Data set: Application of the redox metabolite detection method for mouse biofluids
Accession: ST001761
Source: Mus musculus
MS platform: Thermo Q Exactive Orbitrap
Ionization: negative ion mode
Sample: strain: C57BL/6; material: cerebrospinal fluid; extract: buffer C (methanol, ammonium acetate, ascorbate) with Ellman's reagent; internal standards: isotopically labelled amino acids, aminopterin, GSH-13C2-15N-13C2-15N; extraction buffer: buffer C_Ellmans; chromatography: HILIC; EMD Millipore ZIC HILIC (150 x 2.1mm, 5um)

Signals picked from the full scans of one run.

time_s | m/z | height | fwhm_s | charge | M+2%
373 | 408.050 | 2.2e5 | 23 | - | -
373 | 410.961 | 1.1e5 | 6 | - | -
373 | 661.124 | 1.1e5 | 6 | 1 | -
373 | 584.980 | 1.1e5 | 9 | - | -
373 | 407.030 | 5.9e4 | 15 | - | -
374 | 260.994 | 1.0e6 | 8 | 1 | 5
374 | 409.046 | 1.0e6 | 23 | - | -
374 | 390.039 | 8.7e5 | 27 | - | -
374 | 362.995 | 5.2e5 | 9 | 1 | -
374 | 275.014 | 5.2e5 | 9 | - | -
374 | 155.001 | 5.0e5 | 9 | - | -
374 | 276.989 | 5.0e5 | 5 | - | -
374 | 226.998 | 3.9e5 | 14 | - | -
374 | 265.149 | 3.6e5 | 27 | - | -
374 | 330.048 | 3.5e5 | 4 | - | -
374 | 148.995 | 3.5e5 | 7 | - | -
374 | 303.975 | 3.1e5 | 4 | - | -
374 | 594.981 | 3.0e5 | 5 | - | -
374 | 390.051 | 3.0e5 | 13 | - | -
374 | 273.977 | 2.4e5 | 9 | - | -
374 | 294.995 | 2.3e5 | 35 | - | -
374 | 398.958 | 2.3e5 | 5 | - | -
374 | 373.025 | 2.2e5 | 15 | 1 | -
374 | 293.179 | 2.2e5 | 6 | 1 | -
374 | 236.006 | 2.1e5 | 14 | - | -
374 | 261.981 | 1.7e5 | 9 | - | -
374 | 139.990 | 1.7e5 | 9 | - | -
374 | 151.983 | 1.7e5 | 16 | - | -
374 | 393.039 | 1.6e5 | 6 | - | -
374 | 415.010 | 1.5e5 | 7 | - | -
374 | 216.016 | 1.4e5 | 22 | - | -
374 | 758.973 | 1.4e5 | 6 | - | -
374 | 227.005 | 1.4e5 | 4 | - | -
374 | 365.976 | 1.4e5 | 5 | - | -
374 | 154.985 | 1.2e5 | 7 | - | -
374 | 425.004 | 1.1e5 | 3 | - | -
374 | 814.926 | 1.1e5 | 7 | - | -
374 | 517.216 | 9.5e4 | 18 | - | -
374 | 381.983 | 9.5e4 | 5 | - | -
374 | 422.998 | 9.0e4 | 7 | - | -
374 | 300.037 | 8.9e4 | 3 | - | -
374 | 226.019 | 8.9e4 | 10 | - | -
374 | 312.174 | 7.7e4 | 8 | - | -
374 | 395.179 | 7.2e4 | 4 | - | -
374 | 531.229 | 7.1e4 | 7 | - | -
374 | 406.994 | 6.5e4 | 3 | - | -
374 | 200.175 | 6.3e4 | 18 | - | -
374 | 506.005 | 6.3e4 | 10 | - | -
374 | 352.972 | 6.2e4 | 6 | - | -
374 | 346.043 | 6.1e4 | 6 | - | -
374 | 418.944 | 6.0e4 | 7 | - | -
374 | 347.045 | 5.8e4 | 3 | - | -
374 | 379.008 | 5.5e4 | 7 | - | -
374 | 487.023 | 5.5e4 | 13 | - | -
374 | 626.956 | 5.5e4 | 3 | - | -
374 | 396.998 | 5.2e4 | 9 | - | -
375 | 138.020 | 6.5e5 | 15 | - | -
375 | 178.993 | 4.4e5 | 7 | - | -
375 | 760.971 | 2.1e5 | 7 | - | -
375 | 196.979 | 1.6e5 | 7 | - | -
375 | 321.986 | 1.6e5 | 5 | - | -
375 | 292.965 | 1.2e5 | 6 | - | -
375 | 277.945 | 1.2e5 | 4 | - | -
375 | 228.994 | 1.2e5 | 7 | - | -
375 | 222.983 | 1.0e5 | 9 | - | -
375 | 351.980 | 8.6e4 | 9 | - | -
375 | 309.176 | 8.0e4 | 7 | - | -
375 | 338.959 | 6.7e4 | 9 | - | -
375 | 137.036 | 6.5e4 | 7 | - | -
375 | 87.997 | 6.4e4 | 10 | - | -
375 | 372.030 | 6.2e4 | 19 | - | -
375 | 335.043 | 6.0e4 | 4 | - | -
375 | 411.050 | 5.1e4 | 6 | - | -
376 | 386.975 | 3.8e5 | 9 | - | -
376 | 165.998 | 1.0e6 | 9 | 1 | 6
376 | 505.004 | 3.6e5 | 9 | - | -
376 | 782.954 | 2.4e5 | 12 | 1 | -
376 | 291.038 | 2.1e5 | 9 | - | -
376 | 363.040 | 1.6e5 | 15 | - | -
376 | 88.005 | 1.2e5 | 63 | - | -
376 | 368.985 | 1.1e5 | 3 | - | -
376 | 91.250 | 9.8e4 | 7 | - | -
376 | 366.041 | 8.8e4 | 11 | - | -
376 | 122.025 | 7.9e4 | 27 | - | -
376 | 593.984 | 6.4e4 | 10 | - | -
376 | 407.066 | 5.9e4 | 4 | - | -
376 | 235.035 | 5.6e4 | 12 | - | -
376 | 342.985 | 5.6e4 | 7 | - | -
376 | 313.006 | 5.5e4 | 9 | - | -
378 | 579.004 | 1.4e5 | 10 | - | -
378 | 565.008 | 1.2e5 | 8 | - | -
378 | 240.014 | 8.7e4 | 7 | - | -
378 | 319.050 | 5.0e4 | 4 | - | -
378 | 241.022 | 1.1e6 | 6 | 1 | -
378 | 150.003 | 7.8e5 | 9 | - | -
378 | 774.969 | 6.3e5 | 7 | 1 | -
378 | 167.006 | 6.2e5 | 10 | - | -
378 | 197.032 | 5.8e5 | 7 | - | -
378 | 121.000 | 4.4e5 | 12 | - | -
378 | 142.016 | 4.1e5 | 7 | - | -
378 | 163.026 | 2.8e5 | 40 | - | -
378 | 571.020 | 2.7e5 | 6 | 1 | -
378 | 350.995 | 2.3e5 | 8 | - | -
378 | 105.020 | 1.9e5 | 100 | - | -
378 | 287.999 | 1.7e5 | 6 | - | -
378 | 123.016 | 1.7e5 | 9 | - | -
378 | 320.065 | 1.5e5 | 6 | - | -
378 | 181.993 | 1.5e5 | 12 | - | -
378 | 154.016 | 1.4e5 | 27 | - | -
378 | 248.022 | 1.3e5 | 7 | - | -
378 | 557.022 | 1.3e5 | 10 | 1 | -
378 | 302.054 | 1.1e5 | 6 | - | -
378 | 131.025 | 1.1e5 | 27 | - | -
378 | 122.008 | 1.1e5 | 9 | - | -
378 | 168.985 | 1.0e5 | 9 | - | -
378 | 381.033 | 9.6e4 | 39 | - | -
378 | 351.961 | 9.2e4 | 9 | - | -
378 | 355.054 | 8.8e4 | 13 | - | -
378 | 553.008 | 7.9e4 | 6 | - | -
378 | 255.020 | 7.5e4 | 6 | - | -
378 | 389.055 | 7.5e4 | 11 | - | -
378 | 400.973 | 6.1e4 | 4 | - | -
378 | 348.962 | 5.8e4 | 4 | - | -
378 | 392.051 | 5.8e4 | 12 | - | -
378 | 261.012 | 5.3e4 | 4 | - | -
378 | 285.036 | 5.2e4 | 4 | - | -
378 | 385.056 | 5.0e4 | 3 | - | -
379 | 87.010 | 7.2e5 | 21 | - | -
379 | 244.009 | 5.7e5 | 6 | - | -
379 | 353.011 | 3.0e5 | 7 | 1 | -
379 | 307.005 | 1.7e5 | 7 | - | -
379 | 129.056 | 9.7e4 | 48 | - | -
379 | 219.016 | 8.8e4 | 10 | - | -
379 | 198.972 | 7.4e4 | 6 | - | -
379 | 113.992 | 7.1e4 | 16 | - | -
379 | 151.052 | 6.4e4 | 9 | - | -
379 | 140.036 | 5.9e4 | 6 | - | -
381 | 504.989 | 6.2e4 | 6 | - | -
381 | 145.015 | 9.7e5 | 12 | - | -
381 | 281.250 | 8.4e5 | 107 | - | -
381 | 318.935 | 5.6e5 | 6 | 1 | -
381 | 171.140 | 3.2e5 | 168 | - | -
381 | 154.059 | 2.6e5 | 9 | - | -
381 | 401.059 | 2.1e5 | 42 | - | -
381 | 144.031 | 2.0e5 | 15 | - | -
381 | 257.032 | 1.8e5 | 6 | - | -
381 | 203.021 | 1.8e5 | 7 | - | -
381 | 353.978 | 1.7e5 | 14 | - | -
381 | 116.984 | 1.3e5 | 37 | - | -
381 | 369.010 | 1.2e5 | 14 | - | -
381 | 203.084 | 1.1e5 | 16 | - | -
381 | 126.021 | 1.1e5 | 12 | - | -
381 | 326.189 | 9.5e4 | 30 | - | -
381 | 148.045 | 9.1e4 | 9 | - | -
381 | 336.060 | 8.5e4 | 5 | - | -
381 | 154.982 | 7.8e4 | 13 | - | -
381 | 267.235 | 7.0e4 | 13 | - | -
381 | 273.027 | 6.1e4 | 8 | - | -
381 | 131.036 | 5.8e4 | 9 | - | -
382 | 260.995 | 7.1e5 | 3 | - | -
382 | 130.024 | 6.6e5 | 27 | - | -
382 | 275.015 | 6.0e5 | 3 | - | -
382 | 381.973 | 4.8e5 | 7 | - | -
382 | 276.990 | 4.6e5 | 3 | - | -
382 | 273.978 | 4.0e5 | 3 | 2 | -
382 | 365.979 | 3.5e5 | 3 | - | -
382 | 184.962 | 3.4e5 | 6 | - | -
382 | 330.049 | 3.3e5 | 3 | 1 | -
382 | 153.993 | 3.2e5 | 6 | - | -
382 | 458.912 | 3.1e5 | 3 | - | -
382 | 321.988 | 2.6e5 | 3 | - | -
382 | 408.063 | 2.5e5 | 3 | - | -
382 | 193.009 | 2.5e5 | 6 | - | -
382 | 261.982 | 2.0e5 | 3 | - | -
382 | 154.964 | 2.0e5 | 4 | - | -
382 | 410.963 | 1.9e5 | 3 | - | -
382 | 415.012 | 1.8e5 | 3 | - | -
382 | 316.742 | 1.6e5 | 6 | - | -
382 | 231.984 | 1.6e5 | 3 | - | -
382 | 215.839 | 1.5e5 | 7 | - | -
382 | 387.824 | 1.5e5 | 7 | - | -
382 | 277.998 | 1.4e5 | 3 | - | -
382 | 232.975 | 1.4e5 | 3 | - | -
382 | 410.050 | 1.3e5 | 21 | - | -
382 | 187.074 | 1.3e5 | 10 | - | -
382 | 292.966 | 1.2e5 | 4 | - | -
382 | 171.103 | 1.2e5 | 175 | - | -
382 | 197.980 | 1.1e5 | 7 | - | -
382 | 242.983 | 1.1e5 | 3 | - | -
382 | 425.006 | 1.1e5 | 4 | - | -
382 | 594.987 | 1.1e5 | 3 | 1 | -
382 | 269.250 | 1.1e5 | 100 | - | -
382 | 174.042 | 9.7e4 | 6 | - | -
382 | 291.976 | 9.4e4 | 18 | - | -
382 | 262.991 | 9.3e4 | 4 | - | -
382 | 227.006 | 9.2e4 | 3 | - | -
382 | 351.981 | 9.1e4 | 4 | - | -
382 | 152.982 | 8.7e4 | 9 | - | -
382 | 114.020 | 8.0e4 | 18 | - | -
382 | 389.822 | 7.5e4 | 8 | - | -
382 | 301.013 | 7.2e4 | 2 | - | -
382 | 383.970 | 6.7e4 | 24 | - | -
382 | 346.044 | 6.2e4 | 3 | - | -
382 | 352.993 | 6.1e4 | 4 | - | -
382 | 300.038 | 5.3e4 | 4 | - | -
384 | 87.009 | 6.8e5 | 4 | - | -
384 | 192.024 | 6.3e5 | 45 | 1 | -
384 | 283.265 | 3.2e5 | 114 | - | -
384 | 479.977 | 1.0e5 | 9 | - | -
384 | 325.020 | 6.6e4 | 9 | - | -
384 | 296.980 | 6.3e4 | 7 | - | -
384 | 144.112 | 6.2e4 | 12 | - | -
384 | 254.222 | 5.0e4 | 66 | - | -
385 | 101.025 | 9.5e5 | 9 | - | -
385 | 227.203 | 4.3e5 | 111 | - | -
385 | 110.025 | 1.4e5 | 95 | - | -
385 | 194.992 | 1.4e5 | 39 | - | -
385 | 243.025 | 1.3e5 | 9 | - | -
385 | 387.021 | 1.3e5 | 9 | - | -
385 | 125.992 | 1.0e5 | 10 | - | -
385 | 116.036 | 8.6e4 | 48 | - | -
385 | 251.019 | 7.7e4 | 7 | - | -
385 | 237.489 | 7.3e4 | 7 | - | -
385 | 152.036 | 7.2e4 | 10 | - | -
385 | 252.488 | 7.1e4 | 5 | - | -
385 | 213.988 | 6.8e4 | 6 | - | -
385 | 488.995 | 6.2e4 | 9 | - | -
385 | 476.995 | 5.1e4 | 5 | - | -
387 | 335.032 | 1.5e5 | 9 | - | -
387 | 339.003 | 9.6e4 | 9 | - | -
387 | 326.022 | 5.1e4 | 9 | - | -
387 | 593.963 | 7.8e5 | 16 | 1 | 16
387 | 135.031 | 4.4e5 | 36 | - | -
387 | 146.047 | 1.9e5 | 15 | - | -
387 | 277.002 | 1.5e5 | 10 | - | -
387 | 73.030 | 1.4e5 | 57 | - | -
387 | 455.971 | 1.3e5 | 12 | - | -
387 | 272.974 | 1.2e5 | 6 | - | -
387 | 106.981 | 1.2e5 | 10 | - | -
387 | 343.030 | 7.9e4 | 32 | - | -
387 | 226.019 | 7.0e4 | 7 | - | -
388 | 273.978 | 9.7e5 | 3 | 1 | -
388 | 110.992 | 9.4e5 | 6 | - | -
388 | 275.981 | 9.3e5 | 4 | - | -
388 | 303.977 | 7.1e5 | 3 | - | -
388 | 586.997 | 7.1e5 | 5 | 1 | 8
388 | 276.990 | 6.7e5 | 4 | - | -
388 | 178.993 | 6.6e5 | 6 | - | -
388 | 330.049 | 6.1e5 | 4 | - | -
388 | 130.023 | 5.6e5 | 22 | - | -
388 | 321.987 | 5.2e5 | 4 | - | -
388 | 261.982 | 5.1e5 | 3 | - | -
388 | 184.962 | 4.9e5 | 6 | - | -
388 | 228.014 | 4.6e5 | 3 | 1 | -
388 | 148.995 | 3.7e5 | 7 | - | -
388 | 416.950 | 3.7e5 | 4 | 1 | 13
388 | 196.980 | 3.6e5 | 6 | - | -
388 | 253.219 | 3.3e5 | 48 | - | -
388 | 277.998 | 3.2e5 | 4 | - | -
388 | 232.975 | 3.0e5 | 3 | - | -
388 | 98.744 | 2.8e5 | 6 | - | -
388 | 242.983 | 2.8e5 | 3 | - | -
388 | 193.009 | 2.7e5 | 6 | - | -
388 | 227.006 | 2.6e5 | 3 | - | -
388 | 300.039 | 2.3e5 | 3 | - | -
388 | 365.978 | 2.2e5 | 4 | - | -
388 | 296.478 | 2.2e5 | 15 | - | -
388 | 129.016 | 2.0e5 | 6 | - | -
388 | 151.982 | 1.9e5 | 6 | - | -
388 | 398.960 | 1.9e5 | 4 | - | -
388 | 154.964 | 1.8e5 | 7 | - | -
388 | 166.055 | 1.8e5 | 37 | - | -
388 | 205.988 | 1.8e5 | 4 | - | -
388 | 315.005 | 1.6e5 | 6 | - | -
388 | 135.987 | 1.5e5 | 6 | - | -
388 | 292.967 | 1.4e5 | 4 | - | -
388 | 277.945 | 1.3e5 | 4 | - | -
388 | 151.041 | 1.2e5 | 39 | - | -
388 | 272.004 | 1.2e5 | 4 | - | -
388 | 233.983 | 1.2e5 | 4 | - | -
388 | 151.994 | 1.1e5 | 72 | - | -
388 | 137.036 | 1.1e5 | 21 | - | -
388 | 301.013 | 1.1e5 | 3 | - | -
388 | 332.065 | 8.1e4 | 4 | - | -
388 | 346.045 | 7.3e4 | 3 | - | -
388 | 425.006 | 7.0e4 | 4 | - | -
388 | 302.054 | 6.5e4 | 4 | - | -
388 | 542.949 | 6.4e4 | 10 | - | -
388 | 289.039 | 6.4e4 | 3 | - | -
388 | 307.972 | 6.3e4 | 6 | - | -
388 | 406.995 | 6.3e4 | 3 | - | -
388 | 423.042 | 6.1e4 | 7 | - | -
388 | 427.976 | 5.8e4 | 11 | - | -
388 | 340.206 | 5.6e4 | 7 | - | -
388 | 320.065 | 5.5e4 | 6 | - | -
388 | 372.029 | 5.4e4 | 6 | - | -
388 | 372.960 | 5.3e4 | 6 | - | -
390 | 410.963 | 1.1e5 | 4 | - | -
390 | 381.985 | 9.4e4 | 4 | - | -
390 | 422.999 | 9.1e4 | 5 | - | -
390 | 531.947 | 8.8e4 | 4 | - | -
390 | 379.009 | 6.8e4 | 6 | - | -
390 | 661.126 | 6.1e4 | 5 | 1 | -
390 | 408.984 | 6.0e4 | 6 | - | -
390 | 241.218 | 2.3e5 | 99 | 1 | -
390 | 282.253 | 1.7e5 | 63 | 1 | -
390 | 222.983 | 9.4e4 | 5 | - | -
390 | 277.977 | 8.3e4 | 6 | - | -
390 | 242.079 | 7.3e4 | 15 | - | -
391 | 112.988 | 7.4e5 | 16 | - | -
391 | 256.238 | 2.6e5 | 48 | - | -
391 | 95.981 | 1.6e5 | 34 | - | -
391 | 361.024 | 1.3e5 | 9 | - | -
391 | 129.025 | 1.2e5 | 10 | - | -
391 | 189.042 | 9.2e4 | 10 | - | -
393 | 161.010 | 6.6e5 | 13 | - | -
393 | 119.035 | 4.7e5 | 25 | - | -
393 | 199.171 | 4.1e5 | 173 | - | -
393 | 168.083 | 1.4e5 | 34 | - | -
393 | 264.161 | 9.5e4 | 164 | - | -
393 | 185.155 | 7.6e4 | 24 | - | -
393 | 228.206 | 7.3e4 | 17 | - | -
393 | 137.967 | 6.6e4 | 37 | - | -
393 | 135.946 | 5.7e4 | 25 | - | -
394 | 101.025 | 9.6e5 | 25 | 1 | -
394 | 311.170 | 3.2e5 | 74 | - | -
394 | 518.965 | 3.0e5 | 15 | 1 | -
394 | 339.202 | 2.1e5 | 98 | - | -
394 | 353.038 | 1.9e5 | 11 | - | -
394 | 182.010 | 1.7e5 | 46 | - | -
394 | 288.919 | 1.3e5 | 60 | - | -
394 | 360.997 | 8.4e4 | 9 | - | -
394 | 153.992 | 7.8e4 | 9 | - | -
394 | 459.328 | 7.0e4 | 7 | - | -
394 | 86.000 | 6.8e4 | 30 | - | -
394 | 74.991 | 6.5e4 | 19 | - | -
394 | 277.057 | 5.6e4 | 6 | - | -
396 | 260.993 | 7.0e5 | 4 | 1 | 11
396 | 427.942 | 2.8e5 | 4 | - | -
396 | 594.983 | 1.0e5 | 3 | - | -
396 | 410.960 | 9.9e4 | 4 | - | -
396 | 350.976 | 9.0e5 | 3 | 1 | 7
396 | 276.988 | 4.2e5 | 3 | - | -
396 | 273.977 | 4.2e5 | 3 | 1 | -
396 | 303.975 | 3.6e5 | 3 | 1 | -
396 | 321.986 | 2.7e5 | 4 | 1 | -
396 | 812.927 | 2.1e5 | 12 | - | -
396 | 330.048 | 1.8e5 | 7 | - | -
396 | 261.981 | 1.8e5 | 3 | - | -
396 | 227.005 | 1.8e5 | 3 | - | -
396 | 398.957 | 1.5e5 | 3 | - | -
396 | 277.996 | 1.5e5 | 4 | - | -
396 | 398.969 | 1.4e5 | 5 | - | -
396 | 232.974 | 1.2e5 | 4 | - | -
396 | 242.982 | 1.1e5 | 3 | - | -
396 | 205.987 | 9.3e4 | 6 | - | -
396 | 233.982 | 8.8e4 | 5 | - | -
396 | 103.004 | 7.8e4 | 25 | - | -
396 | 87.884 | 7.8e4 | 6 | - | -
396 | 301.012 | 5.9e4 | 5 | - | -
396 | 197.996 | 5.7e4 | 8 | - | -
396 | 198.987 | 5.4e4 | 15 | - | -
396 | 277.976 | 5.1e4 | 4 | - | -
396 | 155.108 | 5.1e4 | 12 | - | -
397 | 91.022 | 8.4e5 | 9 | - | -
397 | 422.006 | 5.5e4 | 7 | - | -
397 | 251.018 | 5.1e4 | 14 | - | -
399 | 185.113 | 1.1e5 | 39 | - | -
399 | 196.985 | 1.0e5 | 36 | - | -
399 | 165.068 | 8.2e4 | 19 | - | -
399 | 300.037 | 5.5e4 | 9 | - | -
399 | 281.029 | 5.5e4 | 21 | - | -
400 | 405.030 | 1.3e5 | 21 | - | -
400 | 152.981 | 1.1e5 | 25 | - | -
400 | 213.003 | 8.6e4 | 36 | - | -
400 | 157.088 | 8.2e4 | 25 | - | -
400 | 221.067 | 7.4e4 | 14 | - | -
402 | 163.062 | 6.5e5 | 21 | - | -
402 | 260.981 | 1.5e5 | 8 | - | -
402 | 372.972 | 1.1e5 | 30 | - | -
402 | 227.005 | 7.9e4 | 7 | - | -
402 | 427.054 | 5.4e4 | 4 | - | -
403 | 330.048 | 2.3e5 | 6 | 1 | -
403 | 243.063 | 2.0e5 | 19 | - | -
403 | 279.234 | 1.7e5 | 117 | - | -
403 | 332.063 | 9.7e4 | 4 | - | -
403 | 395.009 | 9.5e4 | 6 | - | -
403 | 302.053 | 9.2e4 | 6 | - | -
403 | 394.909 | 7.2e4 | 3 | - | -
403 | 395.016 | 7.2e4 | 4 | - | -
403 | 154.088 | 6.4e4 | 18 | - | -
403 | 320.992 | 5.2e4 | 21 | - | -
405 | 75.009 | 5.5e5 | 15 | - | -
405 | 322.004 | 5.4e5 | 18 | 1 | 4
405 | 278.014 | 2.8e5 | 18 | 1 | -
405 | 131.024 | 9.4e4 | 20 | - | -
405 | 422.997 | 7.3e4 | 3 | - | -
405 | 257.968 | 7.3e4 | 6 | - | -
406 | 514.031 | 1.1e5 | 21 | 1 | -
408 | 91.022 | 8.6e5 | 13 | - | -
